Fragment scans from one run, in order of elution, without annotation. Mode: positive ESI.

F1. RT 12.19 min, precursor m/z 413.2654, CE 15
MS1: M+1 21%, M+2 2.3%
277.784/100 310.096/80 413.265/68 304.119/60
364.717/51 386.840/50 103.900/48 223.811/48
201.818/46 182.176/44 283.709/44 194.958/41
357.203/41 163.151/39 210.989/39 217.125/39
326.962/39 391.034/39

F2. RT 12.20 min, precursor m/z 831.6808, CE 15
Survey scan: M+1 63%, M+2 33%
322.238/100 831.691/92 632.387/77 566.081/67
549.309/60 443.681/44 147.005/42 338.901/42
829.422/42 685.426/39 826.674/39 454.898/38
775.206/37 560.859/33 757.931/33 240.010/32
552.131/32 672.181/32

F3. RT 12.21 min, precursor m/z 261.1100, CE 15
159.083/100 171.104/100 213.873/77 221.038/52
243.141/47 138.015/45 147.083/43 163.135/34
186.964/34

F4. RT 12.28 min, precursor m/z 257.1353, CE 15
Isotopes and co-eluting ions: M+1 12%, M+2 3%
200.135/100 257.134/80 202.110/64 190.159/59
145.091/27 162.090/25 147.061/22

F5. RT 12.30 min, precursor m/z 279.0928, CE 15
141.073/100 108.082/78 279.093/63 105.071/56
202.050/48 155.083/43 170.066/43 154.076/37
236.142/35 122.998/33 211.135/30 218.960/30

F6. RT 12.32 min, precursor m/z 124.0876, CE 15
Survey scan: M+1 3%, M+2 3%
124.089/100 119.979/25 105.107/20 102.980/15
113.001/12

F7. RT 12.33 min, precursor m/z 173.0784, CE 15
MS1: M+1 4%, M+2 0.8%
136.097/100 107.106/53 143.072/43 118.917/40
162.084/40 130.064/38 144.080/36 136.024/34
142.062/34

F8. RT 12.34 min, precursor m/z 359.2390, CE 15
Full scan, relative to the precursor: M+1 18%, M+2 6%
359.239/100 148.926/8 148.895/8 268.304/8
241.044/6 161.022/6 237.069/5 298.117/5
147.081/5 179.010/5 151.085/4 344.758/4
320.897/4

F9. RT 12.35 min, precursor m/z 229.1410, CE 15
212.095/100 134.094/64 133.089/60 137.081/57
132.066/55 175.096/55 186.102/53 131.061/45
190.107/43 198.103/38 174.130/34 229.141/34

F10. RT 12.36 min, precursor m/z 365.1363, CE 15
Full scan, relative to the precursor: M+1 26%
321.181/100 249.098/71 245.123/47 282.172/36
224.142/33 121.043/31

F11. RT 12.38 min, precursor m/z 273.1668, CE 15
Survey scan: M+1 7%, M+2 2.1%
273.169/100 244.217/87 183.238/81 197.958/80
204.176/74 202.840/65 243.121/61 226.761/57
227.778/56 212.213/54 176.120/52 195.233/50
236.094/50 137.122/44 200.250/44 194.206/43
101.938/41 220.780/41

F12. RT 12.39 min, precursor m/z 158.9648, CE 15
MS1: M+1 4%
130.075/100 121.049/91 122.144/55 146.084/49

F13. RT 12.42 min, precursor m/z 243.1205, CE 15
124.088/100 105.036/100 148.112/65 205.128/46
213.059/46 176.127/39 186.106/38 155.072/34
170.071/31 157.089/28 130.050/22 166.077/22
160.097/21 173.109/20 158.089/18 111.104/17

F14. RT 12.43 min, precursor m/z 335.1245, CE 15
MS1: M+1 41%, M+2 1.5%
212.120/100 294.140/97 258.965/85 295.311/70
184.891/66 123.045/62 242.277/58

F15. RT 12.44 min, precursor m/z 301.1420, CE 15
212.236/100 245.990/38 218.119/36 301.144/31
171.066/28

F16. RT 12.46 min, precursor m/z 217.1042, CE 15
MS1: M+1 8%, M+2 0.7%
181.045/100 169.997/100 175.057/89 117.098/84
209.971/84 149.083/77 199.918/73 103.963/70
124.997/68 178.971/68 211.879/68 217.106/64
161.072/61 102.974/59 132.081/59 148.087/59
173.792/59 201.948/59

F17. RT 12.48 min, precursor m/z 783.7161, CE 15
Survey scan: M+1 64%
783.716/100 574.661/4 393.294/2 394.100/2
736.697/2 766.776/2 684.450/2 583.994/2
445.452/2 652.143/2 741.307/2 668.051/2
386.975/2 155.119/1 339.127/1 730.667/1
736.442/1 576.054/1

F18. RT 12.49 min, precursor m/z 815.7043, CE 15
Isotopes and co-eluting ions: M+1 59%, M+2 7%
815.713/100 753.017/6 538.484/5 559.476/5
386.267/4 697.759/4 268.115/3 540.503/3
523.474/3 722.546/3 496.437/3 573.479/3
587.486/3 559.456/3 283.260/3 524.521/3
699.292/3 581.879/3

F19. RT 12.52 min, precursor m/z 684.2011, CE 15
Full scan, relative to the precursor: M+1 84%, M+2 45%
341.015/100 207.033/87 429.081/47 355.069/38
221.085/30 147.066/30 429.094/26 281.057/22
229.139/20 654.389/20 342.020/20 208.031/17
430.084/17 483.041/16 231.738/16 357.058/16
269.010/15 324.986/15

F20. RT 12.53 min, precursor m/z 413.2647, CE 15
413.271/100 115.076/95 413.262/79 352.269/76
140.965/69 158.963/52 281.699/45 335.688/39
329.820/35 356.099/32 357.146/32

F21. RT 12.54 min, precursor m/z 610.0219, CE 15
355.072/100 581.002/85 610.026/80 221.086/42
266.999/42 574.716/38 581.342/38 417.859/36
215.005/32 388.851/32 270.762/30 261.034/26
424.439/24 252.923/22 358.067/21 400.976/21
371.364/20 536.285/20

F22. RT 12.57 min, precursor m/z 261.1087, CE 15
182.102/100 142.067/64 162.103/56 177.146/48
178.105/44 190.162/40 235.182/36 161.108/32
176.147/30

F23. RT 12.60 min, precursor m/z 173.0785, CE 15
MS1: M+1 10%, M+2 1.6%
137.092/100 146.090/95 145.065/82 133.088/79
109.108/76 118.072/71 131.967/66 144.080/63
159.079/63 110.134/58 132.084/55 159.109/39

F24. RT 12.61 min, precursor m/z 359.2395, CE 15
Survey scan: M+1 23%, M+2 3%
359.243/100 359.235/89 283.239/19 203.064/17
278.159/12 250.105/11 356.865/11 216.175/10
236.129/10 106.864/9 304.255/9 152.080/8
186.026/8 268.297/8 227.027/8 319.108/7
304.170/7

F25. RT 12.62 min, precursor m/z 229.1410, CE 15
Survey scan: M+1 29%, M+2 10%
148.085/100 162.129/70 114.093/65 214.047/53
132.066/47 124.088/44 129.060/44 187.100/42
118.850/40 131.061/39 144.080/37 153.073/35
147.081/33

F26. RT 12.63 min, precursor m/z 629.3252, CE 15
629.328/100 587.938/40 596.353/31 414.328/21
596.019/20 614.242/20 585.313/17 338.971/16
468.071/14 551.375/14 171.997/13 408.428/12
519.398/12 302.128/10 495.036/10 285.143/9
601.091/9 254.997/8

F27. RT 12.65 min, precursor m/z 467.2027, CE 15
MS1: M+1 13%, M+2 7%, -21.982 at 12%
467.202/100 355.073/49 383.847/42 311.091/34
460.089/33 147.016/30 346.901/29 288.314/28
180.898/27 313.377/27 456.944/27 219.952/26
131.867/25 281.253/25 261.719/25 267.006/24
459.157/24 198.962/23

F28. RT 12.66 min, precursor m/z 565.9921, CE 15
537.309/100 535.820/69 370.025/59 558.542/57
353.351/54 387.769/54 231.117/47 178.017/46
199.113/46 364.193/44 349.161/43 367.117/41
521.023/41 262.070/40 456.416/38 466.926/38
426.411/37 158.966/35

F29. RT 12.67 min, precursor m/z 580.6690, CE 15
580.661/100 379.924/58 556.639/48 398.348/40
506.691/39 580.675/36 576.992/32 123.942/30
235.058/26 468.202/26 552.212/26 442.111/24
368.674/23 489.176/22 289.968/20 252.874/19
313.029/19 385.445/18

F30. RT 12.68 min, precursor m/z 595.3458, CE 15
595.347/100 566.323/25 566.670/17 582.871/14
566.173/11 206.034/10 512.561/9 469.203/8
552.314/8 591.796/6 129.844/6 209.973/6
108.980/6 210.195/6 318.061/6 505.571/6
396.391/4 517.363/4

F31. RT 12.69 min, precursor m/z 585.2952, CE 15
585.295/100 545.232/91 285.342/77 258.135/55
564.508/46 477.137/40 497.577/40 150.976/39
489.265/34 468.216/27 561.048/27 266.724/25
447.371/22 227.882/21 496.346/21

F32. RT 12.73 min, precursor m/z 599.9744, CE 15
599.969/100 478.178/60 591.091/44 421.932/41
467.210/38 243.851/32 393.853/30 135.004/25
399.035/25 571.478/25 184.948/25 125.940/22
571.642/20 195.983/19 352.923/19 476.745/19
589.854/18

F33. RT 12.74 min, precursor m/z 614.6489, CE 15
614.647/100 581.002/54 581.667/50 581.335/44
244.224/39 376.699/31 107.967/30 572.636/27
421.112/26 158.966/25 184.894/25 379.112/23
544.357/22 158.961/22 221.078/21 605.456/20
379.822/18 342.870/15

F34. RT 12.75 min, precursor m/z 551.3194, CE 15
551.320/100 158.097/19 312.872/19 375.199/16
477.577/16 507.275/15 157.018/14 355.063/14
421.096/13 174.995/12 298.346/12 148.082/12
483.183/12 148.934/11 509.935/11 483.167/10
242.927/9

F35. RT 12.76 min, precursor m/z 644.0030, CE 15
644.002/100 357.091/33 614.976/27 538.398/25
300.967/21 616.348/19 571.060/17 134.088/14
348.184/14 107.969/13 467.203/13 551.352/13

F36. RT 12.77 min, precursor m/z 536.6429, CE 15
536.639/100 442.239/35 149.062/32 471.240/17
352.159/16 497.289/15 469.201/15 249.988/14
281.051/14 227.042/12 309.162/12 347.163/12
439.348/12 493.776/12 495.269/12 335.050/11
467.198/11 493.409/11

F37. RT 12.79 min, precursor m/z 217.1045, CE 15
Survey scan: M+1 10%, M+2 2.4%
136.116/100 126.917/83 137.109/57 131.063/55
177.049/50 105.881/49 160.089/39 160.085/38
160.099/33 121.935/32 142.065/32 155.163/28
107.062/25

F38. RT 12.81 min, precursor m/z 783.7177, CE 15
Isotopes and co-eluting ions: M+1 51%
783.718/100 624.719/4 738.962/3 716.497/2
257.710/2 467.195/2 527.112/2 632.544/2
735.424/2 780.485/2 599.402/2 244.911/2
118.095/2 200.862/2 554.623/2 628.292/2
762.247/2 367.255/2

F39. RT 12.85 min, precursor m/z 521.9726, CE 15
338.083/100 467.207/80 477.065/67 473.547/65
343.654/45 262.878/39 219.820/38 233.910/38
223.060/36 511.296/33 340.984/30 496.261/30
311.284/29 483.346/29 504.101/29 506.178/29
419.066/27 481.441/26

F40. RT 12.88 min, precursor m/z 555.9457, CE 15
555.952/100 515.967/21 193.155/18 244.843/18
199.095/14 516.030/14 416.337/12 371.159/11
389.714/11 158.962/10 439.850/10 483.199/10
515.914/10 495.321/9 135.001/9 184.887/9

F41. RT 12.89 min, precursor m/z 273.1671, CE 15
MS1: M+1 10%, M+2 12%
273.167/100 174.128/30 206.191/26 201.800/25
202.164/20 120.092/16 181.086/15 240.149/15
172.085/10

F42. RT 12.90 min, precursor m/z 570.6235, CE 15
570.625/100 489.816/91 358.282/42 537.646/37
478.523/35 323.136/28 534.397/25 164.923/24
233.913/24 216.922/19 242.850/19 290.902/18
499.271/18 328.845/16

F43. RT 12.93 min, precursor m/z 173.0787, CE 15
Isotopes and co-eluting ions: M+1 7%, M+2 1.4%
130.066/100 146.096/91 131.060/82 144.082/76
161.097/69 146.821/68 159.099/68 157.089/62
117.046/59 127.056/59 147.065/53 160.099/53
161.092/52 124.829/44

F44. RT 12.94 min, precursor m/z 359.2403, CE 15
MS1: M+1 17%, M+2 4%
359.240/100 272.887/13 302.881/9 270.737/8
317.203/6 283.979/5 173.004/4 266.119/4
283.231/4

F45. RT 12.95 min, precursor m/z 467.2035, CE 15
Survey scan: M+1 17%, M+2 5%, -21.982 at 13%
467.203/100 445.533/75 244.944/65 162.012/55
202.859/49 346.028/47 384.801/47 135.001/41
278.092/33 392.727/33 401.248/33 210.930/29
152.083/27

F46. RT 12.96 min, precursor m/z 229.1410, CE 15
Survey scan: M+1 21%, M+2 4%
229.141/100 131.060/51 129.070/46 107.060/39
171.099/38 182.095/38 149.073/36 163.101/36
214.122/34 158.157/31 188.113/30 169.079/28
212.098/28 149.082/26 201.033/25 213.113/23

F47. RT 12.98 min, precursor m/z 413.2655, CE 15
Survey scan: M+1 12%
146.879/100 337.177/81 305.813/79 254.082/66
310.071/65 168.841/62 222.283/60 100.127/59
127.130/56 354.770/56 381.745/54 325.873/53
213.003/51 237.936/51 308.272/50 317.747/49
329.266/49 236.927/47

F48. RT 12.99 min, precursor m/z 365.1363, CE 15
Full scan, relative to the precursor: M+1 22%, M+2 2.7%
365.137/100 273.999/45 216.033/43 156.987/36
222.911/35 207.095/33 275.992/29 289.180/29
350.932/29 350.371/28 149.168/27 243.791/27
329.306/27 188.835/27 237.115/25 281.920/25
323.981/25 202.952/24

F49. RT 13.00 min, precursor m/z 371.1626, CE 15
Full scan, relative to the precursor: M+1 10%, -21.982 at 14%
202.816/100 327.185/53 371.158/53 363.147/50
137.058/47 314.276/45 357.906/43 232.201/40
344.132/37 313.331/35 335.338/32 162.103/28
216.177/28 133.024/25 135.106/25 356.310/25

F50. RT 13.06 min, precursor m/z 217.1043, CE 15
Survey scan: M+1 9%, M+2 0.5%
176.111/100 139.010/90 175.125/77 188.969/77
159.054/74 206.095/74 106.055/68 157.973/61
161.103/61 144.083/54 201.041/52

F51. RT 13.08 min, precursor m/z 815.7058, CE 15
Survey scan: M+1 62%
815.707/100 593.453/4 434.814/4 537.488/3
573.481/3 489.193/3 488.120/3 560.468/3
208.163/3 545.461/3 315.078/2 524.468/2
545.445/2 576.202/2 725.865/2 707.248/2
655.474/2 708.578/2

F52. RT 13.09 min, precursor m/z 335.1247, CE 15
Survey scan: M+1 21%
180.149/100 120.077/92 254.140/85 232.075/77
246.112/69

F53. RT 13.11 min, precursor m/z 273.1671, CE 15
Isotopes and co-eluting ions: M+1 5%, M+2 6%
273.167/100 180.079/97 178.855/63 205.225/63
178.047/56 171.837/54 162.064/53 231.114/53
189.139/51 166.821/46 166.051/44 199.005/44
171.797/43 190.017/43 265.858/43 199.999/41
230.192/41 172.979/40

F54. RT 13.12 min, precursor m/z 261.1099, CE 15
162.886/100 176.138/100 258.111/100 207.149/96
256.124/96 230.171/93 206.072/89 193.842/86
132.082/75 165.106/75 246.871/68 200.829/57

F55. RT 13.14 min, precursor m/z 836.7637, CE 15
563.497/100 606.561/55 432.815/53 538.493/46
577.526/41 549.483/35 565.514/34 800.821/34
577.513/32 242.098/31 742.479/31 537.482/29
564.490/27 490.082/26 377.429/25 405.466/24
517.346/24 535.361/24

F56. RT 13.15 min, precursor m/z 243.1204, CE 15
160.096/100 107.967/97 186.058/97 163.096/71
169.089/65 102.963/49 142.063/46 133.079/43
144.085/40

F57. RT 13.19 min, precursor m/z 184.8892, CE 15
145.080/100 173.089/88 130.065/83 130.121/62
141.070/52 167.074/38 157.065/38

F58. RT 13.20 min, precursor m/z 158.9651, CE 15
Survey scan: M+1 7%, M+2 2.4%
147.104/100 115.053/73 156.082/62 146.072/55
116.065/40 132.080/38

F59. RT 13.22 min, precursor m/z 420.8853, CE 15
339.154/100 178.899/82 216.926/70 341.267/57
165.924/57 309.128/42 321.138/42 184.891/40
155.964/38 242.143/38 295.156/38

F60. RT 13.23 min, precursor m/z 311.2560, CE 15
230.139/100 119.124/57 300.273/34 124.090/33
161.106/33 191.101/30 309.132/25 207.078/23
183.105/20 107.074/19 191.085/19

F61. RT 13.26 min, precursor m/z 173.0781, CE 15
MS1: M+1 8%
144.083/100 108.069/86 173.076/81 146.057/63
106.067/61 159.076/51 158.069/47 157.087/47
118.056/36 131.069/36 146.070/36 130.065/25
143.074/25

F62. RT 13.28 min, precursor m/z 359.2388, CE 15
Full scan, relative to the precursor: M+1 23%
359.239/100 158.964/10 176.116/8 250.914/4
301.187/4 289.156/4 249.773/4 321.141/4
181.981/4 319.161/3 278.137/3 117.059/3
225.099/3 319.148/3 250.120/2 210.100/2
281.256/2

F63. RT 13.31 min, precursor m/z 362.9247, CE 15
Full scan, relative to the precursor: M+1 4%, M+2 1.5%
157.087/100 237.879/77 192.912/75 114.994/63
319.281/63 305.274/62 339.180/62 360.772/62
181.977/61 185.056/61 148.027/56 339.299/56
180.179/55 249.140/54 135.977/52 115.084/51
137.842/51 293.323/51

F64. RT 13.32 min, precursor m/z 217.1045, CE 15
212.843/100 217.103/96 148.089/84 162.101/82
158.096/51 185.094/51 149.082/49 146.095/44
202.123/42 185.103/40 160.111/40 139.012/37
116.870/37 177.089/36 159.100/33 177.051/33
178.144/33 187.132/33

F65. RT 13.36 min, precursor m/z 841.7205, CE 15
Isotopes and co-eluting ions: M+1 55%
841.722/100 735.251/11 233.097/11 439.864/10
500.720/10 628.691/10 575.776/9 572.830/8
640.745/8 696.701/8 341.299/7 607.772/7
120.003/6 678.080/6 571.471/6 590.764/6
594.243/6 599.504/6

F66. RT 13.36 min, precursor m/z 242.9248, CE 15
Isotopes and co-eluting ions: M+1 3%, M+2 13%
124.087/100 156.966/92 160.059/82 163.914/74
173.958/70 165.111/66 167.061/66 124.084/65
122.916/64 189.117/64 202.921/60 189.126/45
148.087/45 216.176/44 195.047/42 130.890/40
145.954/40 200.943/40

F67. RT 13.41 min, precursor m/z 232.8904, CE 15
132.886/100 134.907/91 147.935/83 219.210/80
178.926/75 152.939/66 134.903/64 132.905/58
136.899/56 193.941/55 149.888/50 105.924/45
220.915/42 176.858/39 111.925/38 154.911/36
168.882/36 115.126/34

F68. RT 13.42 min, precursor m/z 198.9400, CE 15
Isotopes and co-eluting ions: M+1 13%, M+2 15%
114.957/100 116.975/97 136.947/74 101.040/58
129.901/56 114.938/54 105.069/52 110.964/43
142.915/41 172.988/39 157.094/37 131.910/35
131.091/33 117.931/31 121.090/31 115.959/29
114.953/17

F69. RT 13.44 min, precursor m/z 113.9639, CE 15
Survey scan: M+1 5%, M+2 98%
102.969/100 103.947/82 111.929/71 109.138/68

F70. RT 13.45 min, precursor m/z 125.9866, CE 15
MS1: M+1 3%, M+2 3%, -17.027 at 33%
117.368/100 121.955/51

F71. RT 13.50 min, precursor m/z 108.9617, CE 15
100.957/100

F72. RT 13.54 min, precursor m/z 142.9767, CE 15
106.198/100 116.544/77 116.047/45 128.318/36
106.174/34

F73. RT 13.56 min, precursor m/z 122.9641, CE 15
103.937/100 105.325/82

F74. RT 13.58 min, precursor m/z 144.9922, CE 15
107.987/100 118.020/27 137.847/24 111.915/23
116.889/23 131.060/23 140.964/23 105.008/21
121.036/15 140.025/15 132.839/14 133.973/13

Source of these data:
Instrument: Waters SYNAPT G2-S
